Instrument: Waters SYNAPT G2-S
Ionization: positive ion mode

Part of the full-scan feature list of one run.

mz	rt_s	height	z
173.092	528	2.1e3	-
118.086	532	1.2e4	-
241.155	532	1.1e4	-
116.071	532	9.8e3	-
350.228	532	9.7e3	-
567.385	532	8.9e3	-
240.232	532	5.3e3	-
130.050	537	8.0e3	-
370.100	537	5.6e3	-
777.298	537	3.7e3	-
413.178	541	1.3e4	-
236.080	541	1.1e4	-
245.107	541	1.0e4	-
228.080	541	9.7e3	-
392.061	541	9.5e3	-
408.055	541	6.9e3	-
312.112	541	5.1e3	-
125.017	541	2.7e3	-
282.067	544	5.5e3	-
235.119	544	4.8e3	-
260.197	544	4.3e3	-
731.392	544	3.6e3	3
308.092	544	3.2e3	-
758.219	549	1.3e4	1
832.238	549	9.9e3	1
684.201	549	7.4e3	-
685.201	549	5.5e3	1
213.123	549	5.0e3	-
239.114	549	5.0e3	-
208.170	549	4.3e3	-
355.069	549	3.4e3	-
281.050	549	2.9e3	-
284.331	549	2.4e3	-
104.107	549	2.3e3	-
611.182	549	1.8e3	-
341.018	549	1.8e3	-
240.269	549	1.1e3	-
195.994	553	6.9e3	-
824.646	553	3.9e3	-
283.122	553	3.8e3	-
207.023	553	3.3e3	-
222.046	553	2.7e3	-
514.533	553	1.3e3	-
204.033	558	1.1e4	-
201.933	558	8.7e3	-
534.293	558	5.4e3	-
790.330	558	3.4e3	-
701.407	558	1.8e3	-
558.293	558	1.7e3	-
361.365	558	1.7e3	-
548.148	562	9.6e3	-
381.250	562	4.6e3	-
779.149	562	3.6e3	-
781.151	562	2.9e3	-
365.155	562	2.0e3	-
593.209	562	2.0e3	-
190.891	567	8.4e3	-
280.009	567	7.7e3	-
160.880	567	2.6e3	-
156.042	567	2.5e3	-
160.901	567	1.6e3	-
310.019	570	6.0e3	-
407.205	570	4.5e3	-
234.043	570	3.8e3	-
222.823	570	2.7e3	-
293.953	574	1.0e4	-
529.845	574	7.8e3	-
667.757	574	5.8e3	-
765.735	574	5.7e3	-
669.756	574	3.8e3	-
569.778	574	3.5e3	-
569.792	574	2.9e3	-
707.699	574	2.7e3	-
786.559	574	2.1e3	-
224.821	574	1.4e3	-
249.004	579	3.9e3	-
584.817	579	3.4e3	-
471.804	579	2.9e3	-
695.709	579	1.3e3	-
655.851	583	1.3e4	-
833.697	583	1.2e4	-
695.785	583	1.2e4	-
835.693	583	1.1e4	-
559.871	583	8.0e3	-
697.782	583	7.9e3	-
793.762	583	7.5e3	-
250.912	583	5.5e3	-
653.773	583	5.0e3	-
351.067	583	3.3e3	-
766.733	588	1.3e4	-
180.872	588	1.3e4	-
610.714	588	1.0e4	-
428.794	588	9.6e3	-
526.770	588	9.4e3	-
708.691	588	8.8e3	1
432.869	588	8.8e3	-
762.659	588	8.4e3	-
722.724	588	7.1e3	-
670.754	588	5.2e3	-
292.881	588	5.0e3	-
